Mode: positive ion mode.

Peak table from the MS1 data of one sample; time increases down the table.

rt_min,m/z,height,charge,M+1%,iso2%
1.51,116.068,1.2e1,-,-,-
1.51,453.984,1.1e1,-,-,-
1.51,175.024,5.1e1,-,-,-
1.51,230.991,4.9e1,-,-,-
1.51,406.138,2.1e1,-,-,-
1.51,589.067,1.2e1,-,-,-
1.53,229.154,4.9e1,-,-,-
1.53,263.953,3.1e1,-,-,-
1.53,201.955,2.9e1,-,-,-
1.54,112.970,8.6e0,-,-,-
1.56,148.060,1.4e1,-,-,-
1.56,322.085,4.1e1,-,-,-
1.57,104.102,9.1e0,-,-,-
1.59,113.963,3.2e1,-,-,-
1.60,153.038,1.6e1,-,-,-
1.61,128.949,2.5e1,-,-,-
1.61,261.062,1.5e1,-,-,-
1.63,211.968,2.2e1,-,-,-
1.63,229.152,1.3e1,-,-,-
1.64,117.017,1.1e1,-,-,-
1.67,323.083,1.3e1,-,-,-
1.67,145.923,1.1e1,-,-,-
1.67,143.033,9.3e0,-,-,-
1.67,135.938,8.9e0,-,-,-
1.67,186.955,1.6e1,-,-,-
1.68,147.049,9.1e0,-,-,-
1.69,130.965,3.0e1,-,-,-
1.70,322.586,2.6e1,-,-,-
1.70,182.079,1.7e1,-,-,-
1.71,514.111,2.0e1,-,-,-
1.72,117.936,1.2e1,-,-,-
1.73,141.957,6.3e1,-,-,-
1.73,114.967,1.5e1,-,-,-
1.75,145.927,1.1e1,-,-,-
1.77,172.058,9.3e0,-,-,-
1.78,322.579,3.7e1,-,-,-
1.78,348.054,1.2e1,-,-,-
1.78,135.944,9.1e0,-,-,-
1.79,145.932,1.9e1,-,-,-
1.80,117.935,1.4e1,-,-,-
1.82,330.054,3.1e1,1,36,-
1.82,290.566,1.4e1,-,-,-
1.82,261.061,1.1e1,-,-,-
1.83,113.034,5.6e1,-,-,-
1.83,333.136,4.6e1,-,-,-
1.83,157.997,1.0e1,-,-,-
1.86,229.151,3.7e1,-,-,-
1.88,298.564,4.2e1,-,-,-
1.88,485.110,2.4e1,-,-,-
1.88,261.064,1.3e1,-,-,-
1.89,119.047,5.4e1,-,-,-
1.89,205.032,2.1e1,-,-,-
1.89,217.948,3.6e1,-,-,-
1.89,219.130,1.8e1,-,-,-
1.90,213.977,3.4e1,-,-,-
1.90,152.056,1.4e1,-,-,-
1.90,115.963,1.2e1,-,-,-
1.92,143.957,1.5e1,-,-,-
1.93,169.012,3.6e1,-,-,-
1.94,159.026,1.5e1,-,-,-
1.94,128.947,4.1e1,-,-,-
1.97,133.101,3.4e1,-,-,-
2.00,114.968,1.4e1,-,-,-
2.01,229.149,2.5e1,-,-,-
2.01,649.210,1.8e1,-,-,-
2.03,130.965,4.3e1,-,-,-
2.03,241.148,2.3e1,-,-,-
2.03,111.985,9.1e0,-,-,-
2.05,133.103,5.3e1,-,-,-
2.05,284.097,5.0e1,-,-,-
2.09,158.005,1.3e1,-,-,-
2.12,171.028,4.6e1,-,-,-
2.16,186.954,2.3e1,-,-,-
2.17,384.011,1.5e1,-,-,-
2.17,157.996,1.1e1,-,-,-
2.23,145.926,1.5e1,-,-,-
2.23,111.019,1.4e1,-,-,-
2.25,186.957,3.3e1,-,-,-
2.27,113.959,4.3e1,-,-,-
2.27,114.968,1.4e1,-,-,-
2.27,335.128,3.9e1,-,-,-
2.28,323.059,1.2e1,-,-,-
2.29,253.112,9.1e0,-,-,-
2.31,356.013,2.6e1,-,-,-
2.32,141.956,4.2e1,-,-,-
2.33,128.950,4.8e1,-,-,-
2.34,130.967,4.6e1,-,-,-
2.35,283.128,1.7e1,-,-,-
2.35,158.007,1.2e1,-,-,-
2.39,130.965,5.1e1,-,-,-
2.39,112.956,1.4e1,-,-,-
2.40,186.954,3.1e1,-,-,-
2.41,111.015,1.9e1,-,-,-
2.41,158.001,1.6e1,-,-,-
2.41,156.968,1.1e1,-,-,-
2.41,111.975,9.6e0,-,-,-
2.41,171.991,8.1e0,-,-,-
2.44,179.050,1.8e1,1,17,-
2.46,113.963,5.4e1,-,-,-
2.46,157.998,1.6e1,-,-,-
2.47,115.964,9.1e0,-,-,-
2.49,112.951,1.1e1,-,-,-
2.50,128.948,2.9e1,-,-,-
2.55,131.044,3.8e1,-,-,-
2.55,103.053,3.0e1,-,-,-
2.56,131.049,3.9e1,-,-,-
2.56,111.018,2.0e1,-,-,-
2.60,434.160,4.4e1,-,-,-
2.60,128.950,4.4e1,-,-,-
2.60,137.056,3.2e1,-,-,-
2.60,169.972,8.1e0,-,-,-
2.61,338.102,2.6e1,-,-,-
2.61,145.927,1.5e1,-,-,-
2.62,206.044,3.2e1,-,-,-
2.65,115.962,1.1e1,-,-,-
2.66,137.019,1.7e1,-,-,-
2.66,412.030,9.1e0,-,-,-
2.66,186.954,3.2e1,-,-,-
2.67,195.126,1.6e1,-,-,-
2.70,141.959,4.0e1,-,-,-
2.70,114.969,1.3e1,-,-,-
2.71,157.998,1.5e1,-,-,-
2.71,115.959,1.4e1,-,-,-
2.71,404.146,6.2e1,-,-,-
2.71,242.096,2.6e1,-,-,-
2.72,422.156,2.6e1,-,-,-
2.74,130.964,5.1e1,-,-,-
2.74,117.935,1.0e1,-,-,-
2.74,169.979,9.1e0,-,-,-
2.77,158.079,1.0e1,-,-,-
2.78,259.040,4.8e1,-,-,-
2.78,405.146,1.4e1,-,-,-
2.79,330.999,3.4e1,-,-,-
2.79,182.965,1.0e1,-,-,-
2.79,110.014,9.9e0,-,-,-
2.79,243.132,9.1e0,-,-,-
2.79,143.121,8.1e0,-,-,-
2.80,128.951,4.6e1,-,-,-
2.80,274.168,9.1e0,-,-,-
2.83,202.953,9.1e0,-,-,-
2.84,114.965,1.1e1,-,-,-
2.86,203.136,3.6e1,-,-,-
2.86,233.145,2.6e1,-,-,-
2.86,103.039,8.1e0,-,-,-
2.87,111.017,2.2e1,-,-,-
2.87,115.966,1.4e1,-,-,-
2.87,145.927,1.4e1,-,-,-
2.88,157.999,1.6e1,-,-,-
2.88,112.017,1.0e1,-,-,-
2.90,157.081,1.8e1,-,-,-
2.92,130.964,4.8e1,-,-,-
2.93,475.165,4.9e1,-,-,-
2.93,314.173,1.3e1,-,-,-
2.94,114.972,1.4e1,-,-,-
3.00,111.983,1.7e1,-,-,-
3.01,111.016,2.0e1,-,-,-
3.01,117.937,9.4e0,-,-,-
3.04,156.960,1.0e1,-,-,-
3.05,450.150,8.1e0,-,-,-
3.07,114.966,1.2e1,-,-,-
3.09,231.166,2.4e1,-,-,-
3.10,115.964,1.2e1,-,-,-
3.10,149.044,9.5e0,-,-,-
3.12,111.020,2.4e1,-,-,-
3.14,141.958,4.5e1,-,-,-
3.14,112.956,1.1e1,-,-,-
3.15,186.955,3.3e1,-,-,-
3.15,229.152,2.6e1,-,-,-
3.17,157.083,1.5e1,-,-,-
3.20,146.059,2.6e1,-,-,-
3.20,190.076,1.4e1,-,-,-
3.20,100.507,1.0e1,-,-,-
3.21,112.960,1.5e1,-,-,-
3.21,112.013,1.3e1,-,-,-
3.21,169.979,1.0e1,-,-,-
3.23,483.038,5.0e1,-,-,-
3.23,406.128,4.4e1,-,-,-
3.23,353.085,3.5e1,-,-,-
3.23,443.016,2.0e1,-,-,-
3.24,158.080,1.2e1,-,-,-
3.25,267.131,1.4e1,-,-,-
3.25,110.016,9.0e0,-,-,-
3.28,743.206,1.6e1,-,-,-
3.30,111.978,1.3e1,-,-,-
3.31,128.949,4.6e1,-,-,-
3.31,115.965,1.4e1,-,-,-
3.31,420.138,1.2e1,-,-,-
3.32,513.070,2.4e1,-,-,-
3.32,169.046,1.7e1,-,-,-
3.33,145.930,1.8e1,-,-,-
3.34,130.966,5.7e1,-,-,-
3.35,113.963,5.4e1,-,-,-
3.36,757.205,4.7e1,-,-,-
3.36,209.151,1.8e1,-,-,-
3.37,117.932,9.1e0,-,-,-
3.37,727.178,8.1e0,-,-,-
3.37,186.959,2.8e1,-,-,-
3.37,112.012,1.4e1,-,-,-
3.37,100.505,1.2e1,-,-,-
3.38,186.953,3.3e1,-,-,-
3.39,128.948,4.9e1,-,-,-
3.39,599.164,2.1e1,-,-,-
3.42,145.925,9.1e0,-,-,-
3.43,147.046,1.9e1,-,-,-
3.44,115.965,1.6e1,-,-,-
3.45,171.987,1.0e1,-,-,-
3.46,184.977,9.1e0,-,-,-
3.47,128.952,3.9e1,-,-,-
3.47,111.968,9.1e0,-,-,-
3.48,787.222,4.8e1,-,-,-
3.48,156.969,1.6e1,-,-,-
3.49,583.150,1.8e1,-,-,-
3.49,114.968,1.4e1,-,-,-
3.50,128.950,5.3e1,-,-,-
3.53,112.960,1.3e1,-,-,-
3.55,457.107,2.7e1,-,-,-
3.56,117.088,2.2e1,-,-,-
3.57,112.013,1.2e1,-,-,-
3.58,334.035,2.1e1,-,-,-
3.58,279.142,1.1e1,-,-,-
3.59,110.020,1.1e1,-,-,-
3.59,147.042,1.2e1,-,-,-
3.60,338.546,2.2e1,-,-,-
3.61,603.121,6.3e1,-,-,-
3.62,634.044,5.0e1,-,-,-
3.62,680.063,3.5e1,-,-,-
3.62,597.138,2.6e1,-,-,-
3.64,159.967,1.4e1,-,-,-
3.64,694.075,1.1e1,-,-,-
3.64,117.928,1.1e1,-,-,-
3.65,177.051,5.8e1,-,-,-
3.65,727.192,2.2e1,-,-,-
3.66,141.957,3.7e1,-,-,-
3.67,112.011,1.2e1,-,-,-
3.68,110.014,9.1e0,-,-,-
3.69,186.957,3.1e1,-,-,-
3.69,457.095,8.1e0,-,-,-
3.70,487.894,1.5e1,-,-,-
3.70,115.963,1.2e1,-,-,-
3.70,263.137,9.1e0,-,-,-
3.71,401.162,4.8e1,-,-,-
3.72,171.990,8.1e0,-,-,-
3.73,243.042,1.1e1,-,-,-
3.74,113.963,5.6e1,-,-,-
3.74,111.982,1.1e1,-,-,-
3.75,145.929,1.5e1,-,-,-
3.75,154.990,1.1e1,-,-,-
3.75,114.969,1.1e1,-,-,-
3.75,169.973,9.7e0,-,-,-
3.77,186.954,4.3e1,-,-,-
3.78,158.001,2.1e1,-,-,-
3.79,596.153,5.5e1,-,-,-
3.80,743.198,2.6e1,-,-,-
3.81,141.961,3.3e1,-,-,-
3.81,338.547,3.2e1,-,-,-
3.81,579.123,6.7e1,-,-,-
3.81,681.076,3.2e1,-,-,-
3.82,145.926,1.4e1,-,-,-
3.84,727.204,6.3e1,-,-,-
3.85,473.249,9.1e0,-,-,-
3.86,608.099,5.5e1,-,-,-
3.86,635.060,5.4e1,-,-,-
3.86,1216.198,2.6e1,-,-,-
3.86,407.164,2.4e1,-,-,-
3.87,245.183,5.2e1,-,-,-
3.88,592.110,3.7e1,-,-,-
3.88,225.143,9.1e0,-,-,-
3.89,618.059,4.6e1,-,-,-
3.89,1182.196,4.6e1,-,-,-
3.89,207.134,2.2e1,-,-,-
3.89,111.015,1.7e1,-,-,-
3.92,723.072,3.1e1,-,-,-
3.92,545.026,3.2e1,-,-,-
3.92,385.123,2.9e1,-,-,-
3.92,524.141,2.5e1,-,-,-
3.93,634.133,4.7e1,-,-,-
3.93,411.195,2.1e1,-,-,-
3.93,1278.228,1.1e1,-,-,-
3.94,667.077,4.8e1,-,-,-
3.94,662.065,1.9e1,-,-,-
3.94,630.124,1.4e1,-,-,-
3.96,787.208,1.7e1,-,-,-
3.97,112.014,1.3e1,-,-,-
3.97,145.930,1.3e1,-,-,-
3.98,128.952,4.1e1,-,-,-
3.98,640.261,2.3e1,-,-,-
3.99,186.954,3.1e1,-,-,-
3.99,175.147,3.1e1,-,-,-
3.99,143.958,8.4e0,-,-,-
4.00,596.169,5.0e1,-,-,-
4.00,141.958,2.9e1,-,-,-
4.00,158.001,1.6e1,-,-,-
4.01,169.975,1.1e1,-,-,-
4.02,111.019,3.1e1,-,-,-
4.03,442.124,4.7e1,-,-,-
4.03,338.059,2.1e1,-,-,-
4.03,130.963,4.1e1,-,-,-
4.03,357.109,2.2e1,-,-,-
4.05,110.019,9.0e0,-,-,-
4.06,587.126,6.6e1,-,-,-
4.06,452.231,2.2e1,-,-,-
4.07,618.049,3.3e1,-,-,-
4.07,1130.313,1.5e1,-,-,-
4.08,700.117,1.5e1,-,-,-
4.08,480.009,1.0e1,-,-,-
4.08,564.438,9.1e0,-,-,-
4.09,293.063,5.3e1,-,-,-
4.09,699.098,3.2e1,-,-,-
4.11,110.015,1.2e1,-,-,-
4.12,186.953,2.4e1,-,-,-
4.12,111.980,1.5e1,-,-,-
4.14,113.960,4.2e1,-,-,-
4.14,145.923,1.2e1,-,-,-
4.14,773.188,5.7e1,-,-,-
4.14,141.954,3.2e1,-,-,-
4.15,610.258,2.6e1,-,-,-
4.16,664.062,6.5e1,1,66,-
4.16,567.537,4.5e1,-,-,-
4.16,1153.265,2.0e1,-,-,-
4.17,592.102,6.4e1,-,-,-
4.17,1151.267,5.7e1,-,-,-
4.17,660.073,1.7e1,-,-,-
4.17,331.549,1.2e1,-,-,-
4.19,111.985,1.4e1,-,-,-
4.19,564.192,1.8e1,-,-,-
4.20,337.049,1.0e1,-,-,-
4.21,145.925,1.3e1,-,-,-
4.22,113.964,4.6e1,-,-,-
4.25,141.956,2.9e1,-,-,-
4.25,110.017,1.5e1,-,-,-
4.25,159.958,9.3e0,-,-,-
4.27,145.928,1.3e1,-,-,-
4.29,563.200,2.5e1,-,-,-
4.29,1189.297,2.3e1,-,-,-
4.30,1211.291,6.6e1,1,57,29
4.30,529.037,4.3e1,-,-,-
4.30,618.139,4.5e1,-,-,-
4.30,552.308,2.7e1,-,-,-
4.30,593.149,1.9e1,-,-,-
4.30,695.103,1.0e1,-,-,-
4.31,648.562,1.9e1,-,-,-
4.31,171.992,1.0e1,-,-,-
4.32,111.018,3.8e1,-,-,-
4.35,158.000,1.7e1,-,-,-
4.36,112.954,9.1e0,-,-,-
4.37,186.955,3.7e1,-,-,-
4.38,105.030,2.3e1,-,-,-
4.40,179.067,6.1e1,-,-,-
4.40,664.061,2.8e1,-,-,-
4.40,147.038,1.6e1,-,-,-
4.41,818.176,8.2e0,-,-,-
4.41,623.126,2.8e1,-,-,-
4.41,812.117,1.8e1,-,-,-
4.43,841.113,5.3e1,-,-,-
4.43,801.174,3.8e1,-,-,-
4.43,1465.261,3.7e1,-,-,-
4.43,840.092,3.6e1,-,-,-
4.43,1273.309,1.3e1,-,-,-
4.44,819.195,5.6e1,1,42,-
4.44,626.923,5.2e1,-,-,-
4.44,545.178,2.2e1,-,-,-
4.44,559.043,2.0e1,-,-,-
4.46,143.961,1.1e1,-,-,-
4.46,141.959,3.2e1,-,-,-
4.46,611.164,2.7e1,-,-,-
4.48,579.175,5.0e1,-,-,-
4.49,111.979,1.9e1,-,-,-
4.49,339.062,1.3e1,-,-,-
4.49,112.017,1.1e1,-,-,-
4.49,114.968,1.0e1,-,-,-
4.50,736.734,2.1e1,-,-,-
4.51,737.404,1.7e1,-,-,-
4.53,715.121,3.4e1,-,-,-
4.53,597.162,1.3e1,-,-,-
4.53,115.963,1.2e1,-,-,-
4.53,100.507,9.1e0,-,-,-
4.54,331.081,1.4e1,-,-,-
4.55,565.148,1.7e1,-,-,-
4.57,186.954,3.7e1,-,-,-
4.57,593.159,2.4e1,-,-,-
4.57,110.017,1.1e1,-,-,-
4.58,143.956,1.2e1,-,-,-
4.59,609.179,3.0e1,-,-,-
4.60,128.952,4.9e1,-,-,-
4.61,112.011,1.8e1,-,-,-
4.61,100.510,1.3e1,-,-,-
4.62,130.966,5.5e1,-,-,-
4.62,581.159,1.6e1,-,-,-
4.63,186.957,3.4e1,-,-,-
4.63,163.130,1.9e1,-,-,-
4.64,233.078,2.3e1,-,-,-
4.66,358.138,6.4e1,-,-,-
4.66,594.135,3.4e1,-,-,-
4.66,137.058,2.8e1,-,-,-
4.67,141.955,3.4e1,-,-,-
4.67,596.151,2.8e1,-,-,-
4.67,114.971,1.6e1,-,-,-
4.70,128.949,5.3e1,-,-,-
4.72,111.017,4.6e1,-,-,-
4.73,159.963,1.2e1,-,-,-
